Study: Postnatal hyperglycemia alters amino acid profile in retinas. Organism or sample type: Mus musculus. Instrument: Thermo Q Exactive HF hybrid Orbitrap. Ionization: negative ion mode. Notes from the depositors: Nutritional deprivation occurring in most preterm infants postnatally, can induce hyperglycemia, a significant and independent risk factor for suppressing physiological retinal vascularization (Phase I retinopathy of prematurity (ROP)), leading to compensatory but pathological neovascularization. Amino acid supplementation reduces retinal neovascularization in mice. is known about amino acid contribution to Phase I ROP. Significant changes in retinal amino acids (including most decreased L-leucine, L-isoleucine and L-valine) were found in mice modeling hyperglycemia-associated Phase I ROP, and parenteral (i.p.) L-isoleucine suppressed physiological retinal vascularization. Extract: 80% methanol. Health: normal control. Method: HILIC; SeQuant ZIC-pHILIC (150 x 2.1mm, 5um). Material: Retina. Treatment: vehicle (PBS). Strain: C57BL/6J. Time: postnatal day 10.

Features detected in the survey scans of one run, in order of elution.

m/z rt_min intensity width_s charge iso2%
94.9624 9.00 3.8e4 8 - -
179.0115 9.00 2.1e4 14 - -
283.0811 9.02 1.3e5 17 - -
345.0794 9.02 3.3e4 23 - -
587.1581 9.05 1.3e5 18 - -
366.0662 9.05 1.0e5 21 - -
344.0583 9.05 9.7e4 27 - -
371.0825 9.05 8.8e4 14 1 -
128.0089 9.05 4.7e4 17 - -
848.2681 9.05 2.9e4 12 1 -
91.0387 9.05 2.6e4 8 - -
462.1476 9.05 2.5e4 12 - -
870.2504 9.05 2.3e4 12 1 -
493.1721 9.05 1.8e4 22 - -
609.1401 9.07 4.3e4 21 1 -
157.0508 9.07 2.7e4 9 - -
302.0546 9.07 2.0e4 15 - -
175.0617 9.07 1.8e4 23 - -
119.0337 9.09 8.7e4 15 - -
143.0337 9.09 3.0e4 22 - -
249.0068 9.09 2.9e4 17 - -
88.0392 9.11 1.4e5 17 - -
282.1718 9.11 3.5e4 13 1 -
341.0719 9.11 2.9e4 13 - -
131.0449 9.14 6.5e4 16 - -
145.0507 9.14 5.9e4 13 - -
225.0543 9.14 5.6e4 42 - -
91.0388 9.14 2.5e4 13 - -
171.0667 9.14 2.1e4 7 - -
157.0510 9.14 2.1e4 11 - -
277.0859 9.16 8.7e4 13 1 -
254.0334 9.16 4.6e4 15 - -
145.0606 9.16 3.7e4 15 - -
222.0434 9.16 3.5e4 35 - -
232.0641 9.16 3.2e4 14 - -
245.0425 9.16 3.0e4 15 - -
419.1292 9.16 2.8e4 13 - -
305.0625 9.16 2.0e4 14 - -
297.0459 9.16 1.8e4 16 - -
212.0226 9.19 6.5e4 14 - -
114.0763 9.19 5.1e4 14 - -
175.0713 9.19 4.8e4 40 - -
259.0042 9.19 2.1e4 15 - -
306.0826 9.21 4.3e4 14 - -
154.0474 9.21 3.3e4 11 - -
177.0394 9.21 2.4e4 20 - -
236.0041 9.23 7.6e4 22 - -
288.0208 9.23 2.8e4 14 - -
210.0431 9.23 2.6e4 13 - -
134.9719 9.23 2.5e4 14 - -
288.0719 9.23 1.8e4 14 - -
140.9851 9.26 3.6e4 49 - -
166.0168 9.26 2.9e4 22 - -
189.0394 9.28 1.1e5 15 1 -
114.0326 9.28 5.3e4 18 - -
283.0679 9.30 1.7e5 15 1 -
485.1401 9.30 3.8e4 14 - -
308.0123 9.30 3.0e4 25 - -
229.0475 9.30 2.6e4 11 - -
187.1078 9.33 1.3e5 14 1 -
122.9745 9.33 7.6e4 51 - -
463.1581 9.35 3.6e4 16 - -
163.0615 9.35 3.3e4 9 - -
282.1202 9.35 2.3e4 17 - -
203.0914 9.35 1.8e4 18 - -
167.0121 9.37 1.3e5 12 - -
189.0030 9.37 8.0e4 50 1 -
216.0981 9.37 2.4e4 18 - -
378.1039 9.37 2.0e4 24 - -
228.0982 9.37 1.8e4 17 - -
205.0820 9.39 6.4e4 19 1 -
175.0599 9.39 2.2e4 22 - -
355.0306 9.39 1.9e4 17 - -
342.0424 9.39 1.9e4 11 - -
270.0648 9.39 1.7e4 13 - -
168.0767 9.41 1.6e5 11 1 -
405.1039 9.41 1.1e5 17 1 -
180.1102 9.41 5.8e4 16 - -
170.9958 9.41 5.3e4 22 - -
196.0276 9.41 2.8e4 19 - -
221.0593 9.41 2.6e4 18 - -
371.1091 9.41 2.3e4 18 - -
403.5550 9.41 2.2e4 14 - -
364.1099 9.41 2.1e4 18 - -
132.0290 9.44 1.6e5 14 - -
361.1401 9.44 1.3e5 11 1 -
391.1541 9.44 6.5e4 14 1 -
586.1781 9.44 6.3e4 13 1 -
265.0437 9.44 4.2e4 15 - -
364.0586 9.44 3.9e4 14 - -
382.1204 9.44 3.9e4 18 - -
399.0959 9.44 3.7e4 13 1 -
596.2053 9.44 2.6e4 11 - -
336.8980 9.44 2.4e4 19 - -
332.1345 9.44 2.2e4 11 1 -
114.0185 9.44 2.2e4 14 - -
300.0251 9.44 1.9e4 15 - -
196.8658 9.44 1.9e4 46 - -
432.0085 9.44 1.8e4 14 - -
206.0297 9.46 8.2e4 53 1 -
212.0749 9.46 7.0e4 19 - -
189.0894 9.46 7.0e4 14 - -
107.9329 9.46 6.5e4 108 - -
163.0389 9.46 5.6e4 15 - -
371.1673 9.46 3.6e4 11 - -
246.1088 9.46 3.2e4 18 - -
243.0616 9.46 3.0e4 14 - -
145.0506 9.46 3.0e4 7 - -
91.0388 9.46 2.6e4 25 - -
181.0629 9.46 2.6e4 13 - -
207.0290 9.46 1.8e4 15 - -
295.0837 9.49 3.8e4 13 - -
290.0877 9.49 3.5e4 17 - -
119.0490 9.49 3.4e4 14 - -
305.0444 9.49 3.3e4 33 - -
415.1311 9.49 2.9e4 17 - -
236.0233 9.49 1.8e4 18 - -
242.0404 9.51 1.1e5 22 - -
135.0001 9.51 1.0e5 14 - -
241.0935 9.51 7.2e4 19 1 10
135.0562 9.51 5.6e4 8 - -
338.0852 9.51 4.7e4 11 1 -
289.1401 9.51 3.7e4 13 - -
196.0734 9.51 2.5e4 13 - -
194.8676 9.51 2.2e4 45 - -
427.0856 9.51 1.9e4 19 - -
308.9946 9.53 1.0e5 11 - -
239.0029 9.53 5.2e4 11 - -
220.0066 9.53 5.0e4 10 - -
334.9910 9.53 5.0e4 14 - -
316.9803 9.53 3.5e4 13 - -
173.0807 9.53 3.3e4 11 - -
522.2455 9.53 2.4e4 8 1 -
245.1136 9.55 1.1e5 13 1 -
293.0485 9.55 8.4e4 8 1 -
93.0177 9.55 3.7e4 19 - -
544.2278 9.55 3.1e4 8 - -
138.0217 9.55 2.5e4 16 - -
279.0523 9.55 2.5e4 10 - -
271.0666 9.55 2.5e4 8 - -
416.1420 9.55 2.4e4 11 - -
203.8334 9.55 2.1e4 32 - -
157.0107 9.55 1.9e4 13 - -
105.9347 9.58 1.6e5 69 - -
96.9762 9.58 9.2e4 8 - -
326.0724 9.58 2.7e4 26 - -
341.1712 9.60 1.3e5 11 1 -
171.0764 9.60 5.8e4 20 - -
303.0577 9.60 4.3e4 10 1 -
356.1194 9.60 2.8e4 14 - -
351.1985 9.60 2.3e4 11 - -
326.0617 9.60 2.0e4 11 - -
332.1247 9.63 1.4e5 15 1 -
309.0458 9.63 1.1e5 23 1 -
135.0008 9.63 7.2e4 5 - -
363.1534 9.63 5.0e4 11 - -
242.1139 9.63 3.9e4 18 - -
131.0337 9.63 2.2e4 28 - -
345.1033 9.65 4.8e4 21 - -
193.0343 9.65 2.5e4 19 - -
335.0488 9.65 2.1e4 10 - -
197.0210 9.68 5.1e4 13 - -
130.0496 9.68 2.2e4 21 - -
144.0653 9.68 2.2e4 17 - -
159.0763 9.68 2.0e4 14 - -
73.0282 9.70 1.3e5 18 - -
148.0616 9.70 8.1e4 21 - -
145.0507 9.70 3.4e4 7 - -
160.0967 9.72 1.1e5 14 1 -
225.0372 9.72 6.1e4 12 - -
152.9946 9.72 2.6e4 14 - -
116.0340 9.72 2.4e4 27 - -
280.1046 9.72 2.4e4 17 - -
154.0610 9.72 2.0e4 16 - -
262.1290 9.75 9.0e4 12 1 -
369.0981 9.75 6.0e4 15 1 -
383.2032 9.75 4.7e4 12 1 -
113.0231 9.75 3.6e4 28 - -
232.0931 9.75 2.7e4 40 - -
209.0658 9.75 2.7e4 17 - -
544.3086 9.75 2.7e4 10 1 -
146.0810 9.75 2.6e4 15 - -
175.0237 9.75 1.8e4 16 - -
144.0289 9.75 1.8e4 28 - -
220.1182 9.77 1.6e5 15 1 -
211.0004 9.77 1.2e5 12 - -
158.1174 9.77 1.1e5 13 1 -
96.9761 9.77 9.6e4 105 - -
141.0156 9.77 8.2e4 18 - -
185.0057 9.77 6.4e4 17 - -
83.0126 9.77 5.0e4 19 - -
346.0553 9.77 4.7e4 15 - -
347.0251 9.77 4.5e4 15 1 -
99.0439 9.77 4.0e4 16 - -
206.1025 9.77 2.9e4 13 - -
224.9984 9.77 2.5e4 21 - -
144.1017 9.77 2.3e4 13 - -
231.0107 9.77 1.9e4 19 - -
187.0600 9.77 1.9e4 36 - -
350.0724 9.77 1.7e4 12 - -
